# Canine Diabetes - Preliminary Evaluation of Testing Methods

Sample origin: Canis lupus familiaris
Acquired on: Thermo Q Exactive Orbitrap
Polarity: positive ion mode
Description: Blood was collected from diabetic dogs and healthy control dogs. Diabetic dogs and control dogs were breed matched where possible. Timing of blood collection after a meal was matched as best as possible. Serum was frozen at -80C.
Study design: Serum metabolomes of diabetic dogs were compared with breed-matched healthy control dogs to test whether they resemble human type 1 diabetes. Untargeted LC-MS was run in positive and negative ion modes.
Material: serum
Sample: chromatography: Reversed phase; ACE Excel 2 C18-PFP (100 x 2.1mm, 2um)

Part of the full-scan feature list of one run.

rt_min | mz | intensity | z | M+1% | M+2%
2.30 | 87.0441 | 1.2e6 | 1 | 6 | -
2.30 | 111.0299 | 1.9e5 | - | - | -
2.31 | 207.0171 | 8.1e5 | - | - | -
2.31 | 122.5379 | 3.1e5 | - | - | -
2.33 | 169.0580 | 2.7e5 | - | - | -
2.34 | 164.9479 | 2.0e5 | - | - | -
2.35 | 129.0657 | 8.9e5 | 1 | 6 | -
2.35 | 86.0600 | 3.7e5 | - | - | -
2.38 | 83.0216 | 3.0e5 | - | - | -
2.40 | 166.9860 | 1.8e5 | - | - | -
2.42 | 99.0032 | 3.0e5 | - | - | -
2.43 | 203.1385 | 4.6e5 | 1 | 11 | -
2.44 | 228.0859 | 2.0e5 | - | - | -
2.45 | 96.1591 | 7.7e5 | - | - | -
2.46 | 75.0311 | 3.3e5 | - | - | -
2.46 | 140.1515 | 2.2e5 | - | - | -
2.46 | 73.0281 | 1.9e5 | - | - | -
2.46 | 81.5206 | 8.0e5 | - | - | -
2.47 | 70.0126 | 1.0e6 | - | - | -
2.47 | 234.0644 | 2.4e5 | - | - | -
2.47 | 91.1131 | 1.2e6 | - | - | -
2.47 | 160.1032 | 2.9e5 | - | - | -
2.47 | 87.0934 | 1.9e5 | - | - | -
2.47 | 75.0312 | 4.4e5 | - | - | -
2.48 | 81.5206 | 7.5e5 | - | - | -
2.48 | 176.0657 | 4.6e5 | - | - | -
2.48 | 263.1957 | 4.5e5 | - | - | -
2.48 | 347.1477 | 3.2e5 | - | - | -
2.48 | 432.2372 | 3.2e5 | - | - | -
2.48 | 73.0281 | 2.9e5 | - | - | -
2.48 | 83.0603 | 8.7e5 | - | - | -
2.48 | 126.9897 | 1.8e5 | - | - | -
2.48 | 216.0537 | 8.3e5 | - | - | -
2.48 | 137.1182 | 5.0e5 | - | - | -
2.48 | 232.0264 | 3.1e5 | - | - | -
2.49 | 79.5195 | 2.0e5 | - | - | -
2.49 | 167.0753 | 1.9e5 | - | - | -
2.50 | 188.0540 | 1.3e6 | - | - | -
2.51 | 131.9417 | 5.0e5 | - | - | -
2.51 | 143.0702 | 1.8e5 | - | - | -
2.52 | 131.9449 | 2.3e5 | - | - | -
2.54 | 70.0126 | 8.7e5 | - | - | -
2.55 | 132.0594 | 6.6e5 | - | - | -
2.56 | 135.9453 | 2.7e5 | - | - | -
2.57 | 118.9425 | 1.2e6 | - | - | -
2.60 | 157.0969 | 2.5e5 | 1 | 8 | -
2.61 | 130.0863 | 2.2e5 | - | - | -
2.62 | 110.0601 | 2.0e5 | - | - | -
2.64 | 294.1540 | 1.9e5 | 1 | 15 | -
2.65 | 157.9736 | 2.3e5 | - | - | -
2.65 | 144.1017 | 2.2e5 | - | - | -
2.68 | 203.0075 | 5.5e5 | 1 | 6 | -
2.69 | 226.0834 | 5.0e5 | - | - | -
2.69 | 181.0257 | 1.9e5 | - | - | -
2.74 | 100.0392 | 2.2e5 | - | - | -
2.76 | 113.0345 | 2.2e5 | - | - | -
2.82 | 280.0897 | 5.6e5 | 1 | 12 | -
2.82 | 397.1686 | 1.8e5 | 1 | 16 | -
2.84 | 121.0396 | 4.0e5 | 1 | 6 | -
2.88 | 158.1538 | 2.5e5 | - | - | -
2.91 | 116.1069 | 6.5e5 | 1 | 8 | -
2.91 | 114.0550 | 7.3e5 | - | - | -
2.93 | 127.0388 | 2.8e5 | - | - | -
2.94 | 294.1540 | 4.2e5 | - | - | -
2.95 | 129.0657 | 2.9e5 | 1 | 7 | -
2.96 | 188.1278 | 2.0e5 | - | - | -
3.00 | 194.0842 | 6.4e5 | - | - | -
3.00 | 133.5203 | 1.9e5 | - | - | -
3.01 | 151.0389 | 1.4e6 | 1 | 9 | -
3.01 | 124.5151 | 1.8e5 | - | - | -
3.10 | 156.0653 | 1.8e5 | - | - | -
3.10 | 185.0917 | 4.0e5 | - | - | -
3.10 | 143.0813 | 2.3e5 | - | - | -
3.16 | 153.0519 | 5.8e5 | 1 | 6 | -
3.16 | 131.0701 | 2.5e5 | - | - | -
3.16 | 113.0596 | 6.7e5 | - | - | -
3.17 | 171.1488 | 3.6e5 | - | - | -
3.30 | 194.0841 | 7.6e5 | 1 | 11 | 4
3.34 | 97.0284 | 2.2e5 | - | - | -
3.34 | 363.1538 | 2.1e5 | 1 | 17 | -
3.34 | 220.0365 | 2.0e5 | - | - | -
3.34 | 83.0604 | 7.9e5 | - | - | -
3.34 | 119.0490 | 4.2e5 | 1 | 7 | 13
3.34 | 147.0438 | 4.2e5 | - | - | -
3.34 | 142.0955 | 3.6e5 | - | - | -
3.34 | 275.1092 | 2.6e5 | 1 | 15 | -
3.34 | 129.0548 | 1.9e5 | - | - | -
3.35 | 210.0829 | 2.6e5 | - | - | -
3.35 | 107.0486 | 2.6e5 | 1 | 6 | -
3.35 | 123.0439 | 1.2e6 | - | - | -
3.35 | 171.0747 | 5.8e5 | - | - | -
3.35 | 266.0328 | 5.5e5 | - | - | -
3.37 | 134.9867 | 2.8e5 | - | - | -
3.37 | 168.0628 | 2.1e5 | - | - | -
3.42 | 146.0809 | 3.2e5 | 1 | 8 | -
3.51 | 105.0032 | 2.9e5 | - | - | -
3.54 | 181.0525 | 3.6e5 | 1 | 8 | 6
3.54 | 151.0421 | 1.9e5 | - | - | -
3.58 | 282.1190 | 5.3e5 | 1 | 14 | -
3.61 | 192.1590 | 2.0e5 | - | - | -
3.63 | 147.0648 | 1.9e5 | - | - | -
3.64 | 169.0468 | 2.0e5 | - | - | -
3.70 | 204.1338 | 1.2e6 | 1 | 8 | -
3.70 | 139.9820 | 7.7e5 | - | - | -
3.77 | 144.0653 | 5.0e5 | 1 | 8 | -
3.79 | 221.0916 | 6.0e5 | 1 | 13 | 3
3.90 | 204.1339 | 2.1e5 | - | - | -
4.00 | 106.9919 | 2.4e5 | - | - | -
4.02 | 148.0966 | 3.8e5 | 1 | 7 | -
4.03 | 141.0520 | 5.4e5 | 1 | 5 | -
4.04 | 79.5195 | 1.8e5 | - | - | -
4.08 | 161.9689 | 1.9e5 | - | - | -
4.10 | 242.1129 | 2.9e5 | 1 | 10 | -
4.11 | 126.0661 | 5.0e5 | 1 | 6 | -
4.21 | 125.0024 | 2.8e5 | - | - | -
4.21 | 151.0963 | 3.0e5 | 1 | 7 | -
4.22 | 173.0781 | 7.6e5 | 1 | 6 | -
4.24 | 155.0812 | 5.6e5 | - | - | -
4.28 | 136.9530 | 1.1e6 | - | - | -
4.28 | 97.0076 | 1.8e5 | - | - | -
4.34 | 203.1386 | 1.9e5 | 1 | 12 | -
4.50 | 85.0284 | 3.1e5 | 1 | 6 | -
4.51 | 226.1044 | 3.8e5 | - | - | -
4.66 | 115.0390 | 3.1e5 | - | - | -
4.66 | 151.0612 | 4.7e5 | 1 | 6 | -
4.67 | 173.0431 | 5.4e5 | - | - | -
4.74 | 164.9478 | 2.2e5 | - | - | -
4.74 | 105.0032 | 3.0e5 | - | - | -
4.75 | 126.9980 | 4.5e5 | - | - | -
4.75 | 152.9972 | 2.6e5 | - | - | -
4.76 | 116.9661 | 6.1e5 | - | - | -
4.82 | 144.0653 | 2.7e5 | 1 | 8 | -
4.94 | 99.0033 | 3.7e5 | - | - | -
5.04 | 130.9651 | 9.7e5 | - | - | -
5.09 | 120.9807 | 1.4e6 | - | - | -
5.17 | 83.0216 | 4.6e5 | - | - | -
5.21 | 162.1122 | 2.0e5 | - | - | -
5.36 | 166.9861 | 3.2e5 | - | - | -
5.36 | 121.0719 | 1.8e5 | - | - | -
5.59 | 130.0497 | 6.2e5 | 1 | 6 | -
5.59 | 152.0704 | 4.1e5 | - | - | -
5.59 | 151.0298 | 2.9e5 | - | - | -
5.60 | 128.0191 | 5.0e5 | - | - | -
5.60 | 160.0351 | 3.3e5 | 2 | 14 | -
5.60 | 244.0608 | 3.0e5 | - | - | -
5.62 | 136.0612 | 4.1e5 | - | - | -
5.63 | 290.0852 | 4.8e5 | 1 | 11 | -
5.71 | 226.1544 | 2.1e5 | 1 | 11 | -
5.72 | 199.1073 | 2.2e5 | - | - | -
5.73 | 120.0387 | 1.9e5 | - | - | -
5.74 | 129.0440 | 2.0e5 | - | - | -
5.75 | 122.0191 | 5.5e5 | - | - | -
5.79 | 122.5470 | 2.1e5 | - | - | -
5.80 | 148.0183 | 1.8e5 | - | - | -
5.81 | 120.0235 | 3.9e5 | - | - | -
5.81 | 150.0139 | 6.2e5 | 1 | 5 | -
5.82 | 130.0497 | 6.1e5 | 1 | 7 | -
5.82 | 151.0298 | 4.9e5 | 2 | 13 | -
5.83 | 160.0351 | 5.0e5 | 2 | 12 | -
5.83 | 244.0608 | 4.0e5 | - | - | -
5.84 | 247.1282 | 2.1e5 | - | - | -
5.86 | 137.0456 | 1.8e5 | - | - | -
5.88 | 171.1124 | 1.8e5 | 1 | 12 | -
5.89 | 431.3867 | 7.2e5 | - | - | -
5.89 | 433.3837 | 2.4e5 | - | - | -
5.89 | 146.1504 | 2.0e5 | 3 | 25 | -
5.89 | 157.1697 | 7.2e5 | 1 | 9 | -
5.90 | 130.0078 | 3.2e5 | - | - | -
5.90 | 140.1431 | 3.0e5 | 1 | 12 | 9
5.90 | 432.3900 | 1.9e5 | - | - | -
5.91 | 128.6409 | 2.1e5 | - | - | -
5.93 | 180.9894 | 1.8e5 | - | - | -
5.94 | 90.0551 | 3.8e5 | - | - | -
5.94 | 129.0440 | 3.3e5 | - | - | -
5.97 | 158.0026 | 6.3e5 | - | - | -
5.99 | 149.0708 | 2.1e5 | 1 | 8 | -
6.08 | 292.0728 | 2.6e5 | - | - | -
6.08 | 140.0815 | 6.4e5 | 1 | 6 | -
6.08 | 353.0394 | 2.8e5 | 1 | 13 | -
6.09 | 559.1500 | 9.5e5 | 1 | 26 | 5
6.09 | 138.0427 | 5.9e5 | 1 | 3 | -
6.09 | 537.1681 | 5.7e5 | 1 | 26 | 5
6.09 | 332.2484 | 3.0e5 | 2 | 48 | -
6.09 | 154.0207 | 2.1e5 | - | - | -
6.09 | 174.5341 | 8.8e5 | 2 | 14 | -
6.09 | 163.0261 | 5.1e5 | 2 | 12 | -
6.09 | 133.0493 | 2.5e5 | - | - | -
6.09 | 328.1242 | 2.5e5 | 1 | 20 | -
6.09 | 195.0473 | 1.8e5 | 2 | 18 | -
6.10 | 314.1449 | 2.5e5 | - | - | -
6.10 | 524.1779 | 1.8e5 | 1 | 30 | -
6.10 | 157.0832 | 4.2e5 | 1 | 9 | -
6.10 | 408.1472 | 2.6e5 | - | - | -
6.11 | 256.0970 | 2.8e5 | 1 | 12 | -
6.12 | 96.5784 | 2.1e5 | - | - | -
6.12 | 238.1544 | 2.0e5 | 1 | 17 | -
6.13 | 230.1384 | 2.2e5 | - | - | -
6.14 | 199.1073 | 2.1e5 | - | - | -
6.14 | 200.1153 | 2.1e5 | - | - | -
6.16 | 153.0657 | 2.2e5 | 1 | 10 | -
6.18 | 171.1123 | 1.8e5 | - | - | -
6.18 | 124.0869 | 1.8e5 | - | - | -
6.18 | 70.0125 | 1.2e6 | - | - | -
6.18 | 156.1380 | 4.9e5 | 1 | 9 | -
6.18 | 125.0596 | 1.9e5 | - | - | -
6.19 | 82.5371 | 6.3e5 | - | - | -
6.20 | 241.1540 | 6.8e5 | 1 | 15 | -
6.20 | 140.0679 | 1.3e6 | - | - | -
6.20 | 99.0139 | 2.1e5 | - | - | -
6.20 | 279.1002 | 1.8e5 | - | - | -
6.21 | 183.0621 | 1.8e5 | - | - | -
6.21 | 77.0381 | 4.0e5 | - | - | -
6.22 | 166.3103 | 3.6e5 | - | - | -
6.22 | 82.0222 | 2.0e5 | - | - | -
6.22 | 322.0542 | 3.6e5 | - | - | -
6.22 | 132.0034 | 3.3e5 | - | - | -
6.22 | 158.0266 | 3.2e5 | - | - | -
6.22 | 589.1710 | 2.0e5 | - | - | -
6.23 | 148.0755 | 2.0e5 | - | - | -
6.23 | 108.5364 | 1.9e5 | - | - | -
6.23 | 118.1226 | 4.3e5 | - | - | -
6.23 | 121.0772 | 2.1e5 | - | - | -
6.23 | 74.0233 | 1.8e5 | - | - | -
6.23 | 171.1023 | 1.2e6 | - | - | -
6.23 | 84.0637 | 3.5e5 | - | - | -
6.23 | 210.0506 | 2.7e5 | - | - | -
6.23 | 190.0851 | 2.5e5 | - | - | -
6.23 | 155.0797 | 2.2e5 | - | - | -
6.23 | 369.1107 | 2.0e5 | - | - | -
6.23 | 77.9986 | 1.9e5 | - | - | -
6.23 | 266.0100 | 1.8e5 | - | - | -
6.24 | 250.0379 | 8.2e5 | 1 | 15 | -
6.24 | 107.0488 | 7.8e5 | - | - | -
6.24 | 91.0534 | 5.1e5 | - | - | -
6.24 | 79.0539 | 2.9e5 | - | - | -
6.24 | 104.0616 | 2.6e5 | - | - | -
6.24 | 77.0382 | 6.7e5 | - | - | -
6.24 | 167.1470 | 1.8e5 | - | - | -
6.25 | 228.1706 | 2.3e5 | - | - | -
6.25 | 165.8597 | 3.8e5 | - | - | -
6.25 | 82.0222 | 2.0e5 | - | - | -
6.25 | 165.8625 | 4.1e5 | - | - | -
6.25 | 166.3074 | 3.3e5 | - | - | -
6.26 | 111.5407 | 3.0e5 | - | - | -
6.26 | 166.3130 | 2.6e5 | - | - | -
6.26 | 172.9560 | 2.2e5 | - | - | -
6.26 | 102.1276 | 5.6e5 | - | - | -
6.28 | 100.0327 | 5.3e5 | - | - | -
6.28 | 101.5276 | 2.5e5 | - | - | -
6.29 | 82.5371 | 6.7e5 | - | - | -
6.29 | 132.0204 | 4.6e5 | - | - | -
6.29 | 125.0233 | 3.6e5 | - | - | -
6.29 | 120.5125 | 3.4e5 | - | - | -
6.30 | 77.9985 | 1.8e5 | - | - | -
6.31 | 293.0736 | 3.0e5 | 1 | 13 | -
6.31 | 271.0918 | 4.1e5 | 1 | 13 | -
6.34 | 169.0968 | 1.1e6 | 1 | 9 | -
6.35 | 158.9610 | 1.1e6 | - | - | -
6.35 | 533.1595 | 7.2e5 | 1 | 23 | 6
6.35 | 162.9977 | 4.8e5 | - | - | -
6.35 | 257.0988 | 3.8e5 | - | - | -
6.35 | 511.1776 | 3.6e5 | 1 | 28 | -
6.35 | 395.1528 | 3.3e5 | 1 | 18 | -
6.35 | 186.0505 | 2.1e5 | - | - | -
6.35 | 141.0423 | 1.9e5 | - | - | -
6.35 | 141.0532 | 3.3e5 | - | - | -
6.35 | 186.9559 | 2.9e5 | - | - | -
6.35 | 302.0976 | 2.6e5 | 1 | 14 | -
6.35 | 176.9715 | 2.0e5 | - | - | -
6.36 | 328.1381 | 3.6e5 | 1 | 19 | -
6.36 | 167.0560 | 3.1e5 | - | - | -
6.38 | 211.1072 | 3.4e5 | - | - | -
6.38 | 195.0648 | 2.7e5 | 1 | 14 | -
6.43 | 123.0803 | 3.5e5 | - | - | -
6.44 | 157.0832 | 1.4e6 | 1 | 5 | -
6.44 | 124.0868 | 2.2e5 | - | - | -
6.45 | 146.1173 | 1.3e6 | 1 | 9 | -
6.45 | 100.5100 | 2.0e5 | - | - | -
6.45 | 185.6264 | 2.5e5 | 2 | 21 | -
6.48 | 180.1015 | 4.7e5 | 1 | 9 | -
6.48 | 94.0649 | 2.1e5 | - | - | -
6.48 | 136.0755 | 7.5e5 | 1 | 8 | -
6.48 | 231.0733 | 2.4e5 | 1 | 12 | -
6.48 | 120.0438 | 1.9e5 | - | - | -
6.48 | 202.1434 | 2.5e5 | 1 | 12 | -
6.48 | 163.0863 | 2.2e5 | 1 | 12 | -
6.50 | 160.0966 | 1.8e5 | - | - | -
6.50 | 140.1068 | 1.8e5 | - | - | -
6.51 | 254.1605 | 2.8e5 | 1 | 13 | -
6.54 | 99.5123 | 4.3e5 | - | - | -
6.55 | 143.0393 | 4.3e5 | - | - | -
6.57 | 180.1015 | 2.4e5 | 1 | 10 | -
6.59 | 267.0767 | 3.7e5 | 1 | 14 | -
6.59 | 245.0949 | 3.4e5 | 1 | 9 | -
6.61 | 287.0731 | 5.0e5 | 1 | 12 | -
6.61 | 282.1178 | 2.3e5 | - | - | -
6.61 | 194.1172 | 1.3e6 | - | - | -
6.62 | 144.1017 | 2.3e5 | - | - | -
6.62 | 128.0543 | 1.8e5 | - | - | -
6.62 | 150.0492 | 8.4e5 | 2 | 12 | -
6.62 | 242.0993 | 5.3e5 | 1 | 9 | -
6.62 | 171.1125 | 4.4e5 | 1 | 8 | -
6.62 | 159.0544 | 3.8e5 | 2 | 12 | -
6.62 | 99.0804 | 2.0e5 | - | - | -
6.62 | 170.5623 | 5.2e5 | 2 | 16 | -
6.62 | 119.0491 | 3.0e5 | - | - | -
6.63 | 158.0809 | 1.4e6 | 1 | 8 | -
6.63 | 180.0627 | 2.0e5 | - | - | -
6.64 | 134.0446 | 2.2e5 | - | - | -
6.64 | 240.1799 | 7.1e5 | 1 | 11 | -
6.64 | 212.1487 | 3.5e5 | 1 | 8 | -
6.65 | 221.0915 | 7.1e5 | 1 | 11 | -
6.66 | 262.1643 | 2.7e5 | 1 | 15 | -
6.67 | 77.9986 | 1.8e5 | - | - | -
6.67 | 146.0598 | 4.5e5 | 1 | 10 | -
6.67 | 193.0969 | 2.4e5 | - | - | -
6.67 | 211.1071 | 2.2e5 | 1 | 11 | -
6.68 | 150.0911 | 4.7e5 | 1 | 11 | -
6.69 | 100.0288 | 3.7e5 | - | - | -
6.70 | 190.1434 | 2.5e5 | 1 | 9 | -
6.71 | 100.1120 | 2.3e5 | 1 | 8 | -
6.72 | 206.2061 | 3.8e5 | - | - | -
6.72 | 298.1140 | 2.0e5 | - | - | -
6.72 | 202.1433 | 7.1e5 | 1 | 13 | -
6.72 | 283.1030 | 6.2e5 | 1 | 10 | -
6.73 | 305.0848 | 9.9e5 | 1 | 13 | -
6.73 | 151.0611 | 6.3e5 | 1 | 7 | -
6.73 | 216.1226 | 2.8e5 | 1 | 9 | -
6.73 | 227.1020 | 6.8e5 | 1 | 9 | -
6.74 | 100.0756 | 1.9e5 | - | - | -
6.75 | 146.0809 | 2.4e5 | - | - | -
6.75 | 233.0914 | 1.8e5 | 1 | 15 | -
6.76 | 170.0808 | 2.0e5 | - | - | -
6.78 | 89.5067 | 8.0e5 | - | - | -
6.78 | 267.0969 | 2.5e5 | 1 | 14 | 13
6.79 | 189.1229 | 3.0e5 | 1 | 8 | -
6.80 | 237.0863 | 1.3e6 | 1 | 14 | -
6.81 | 286.1027 | 4.0e5 | 1 | 15 | -
6.81 | 154.0608 | 3.3e5 | - | - | -
6.82 | 157.0832 | 1.2e6 | 1 | 6 | -
6.82 | 138.0911 | 9.7e5 | 1 | 8 | -
6.82 | 82.0222 | 3.2e5 | - | - | -
6.83 | 247.1281 | 6.7e5 | 1 | 12 | -
6.84 | 77.9985 | 1.8e5 | - | - | -
6.84 | 326.1450 | 1.8e5 | 1 | 17 | -
6.85 | 353.1962 | 4.4e5 | 1 | 21 | -
6.85 | 165.1122 | 1.9e5 | - | - | -
6.85 | 191.0810 | 2.5e5 | - | - | -
6.85 | 193.0968 | 2.4e5 | - | - | -
6.85 | 243.0733 | 1.8e5 | - | - | -
6.86 | 221.0915 | 8.5e5 | 1 | 13 | -
6.86 | 122.0962 | 3.0e5 | - | - | -
6.88 | 210.5619 | 4.6e5 | 2 | 15 | -
6.88 | 251.0768 | 9.7e5 | 1 | 10 | -
6.88 | 273.0587 | 6.0e5 | 1 | 13 | -
6.88 | 382.1698 | 5.2e5 | 1 | 21 | -
6.88 | 220.1173 | 4.1e5 | 1 | 12 | -
6.88 | 137.0455 | 3.7e5 | - | - | -
6.89 | 210.1119 | 2.2e5 | - | - | -
6.90 | 212.2059 | 3.8e5 | - | - | -
6.91 | 82.0221 | 3.5e5 | - | - | -
6.91 | 195.0682 | 1.8e5 | - | - | -
6.91 | 111.0437 | 4.1e5 | 1 | 8 | -
6.91 | 129.0547 | 3.6e5 | - | - | -
6.92 | 141.8066 | 2.0e5 | - | - | -
6.92 | 77.9985 | 1.8e5 | - | - | -
6.93 | 88.0757 | 2.0e5 | - | - | -
6.93 | 89.5067 | 9.2e5 | - | - | -
6.94 | 183.0988 | 5.1e5 | 1 | 8 | -
6.94 | 143.1064 | 3.6e5 | 1 | 8 | -
6.94 | 165.0541 | 2.6e5 | - | - | -
6.96 | 160.0754 | 4.6e5 | 1 | 10 | -
6.96 | 189.1018 | 1.4e6 | 1 | 12 | -
6.96 | 231.1334 | 4.4e5 | 1 | 10 | -
6.96 | 99.0138 | 3.2e5 | - | - | -
6.96 | 165.0581 | 2.0e5 | - | - | -
6.99 | 171.5526 | 8.0e5 | 2 | 17 | -
6.99 | 160.0446 | 2.7e5 | 2 | 10 | -
6.99 | 160.0966 | 3.7e5 | 1 | 9 | -
6.99 | 82.0221 | 3.6e5 | - | - | -
6.99 | 216.0990 | 1.8e5 | - | - | -
6.99 | 195.1124 | 1.3e6 | 1 | 11 | -
6.99 | 77.9985 | 1.8e5 | - | - | -
7.01 | 263.0842 | 6.3e5 | 1 | 17 | 5
7.01 | 178.1222 | 4.4e5 | 1 | 12 | -
7.02 | 134.0444 | 1.8e5 | - | - | -
7.02 | 171.1124 | 8.0e5 | 1 | 9 | 3
7.03 | 70.0125 | 1.3e6 | - | - | -
7.04 | 312.1294 | 7.9e5 | 1 | 14 | -
7.04 | 334.1114 | 1.9e5 | 1 | 10 | 35
7.04 | 111.0436 | 1.8e5 | - | - | -
7.04 | 129.0548 | 2.2e5 | - | - | -
7.04 | 134.0361 | 2.9e5 | - | - | -
7.05 | 89.5067 | 9.0e5 | - | - | -
7.06 | 239.1482 | 1.3e6 | 1 | 10 | 2
7.06 | 261.1302 | 1.1e6 | 1 | 12 | -
7.06 | 256.1747 | 9.0e5 | 1 | 11 | -
7.06 | 82.0221 | 3.8e5 | - | - | -
7.06 | 284.2060 | 3.6e5 | 1 | 13 | -
7.06 | 136.0728 | 1.9e5 | - | - | -
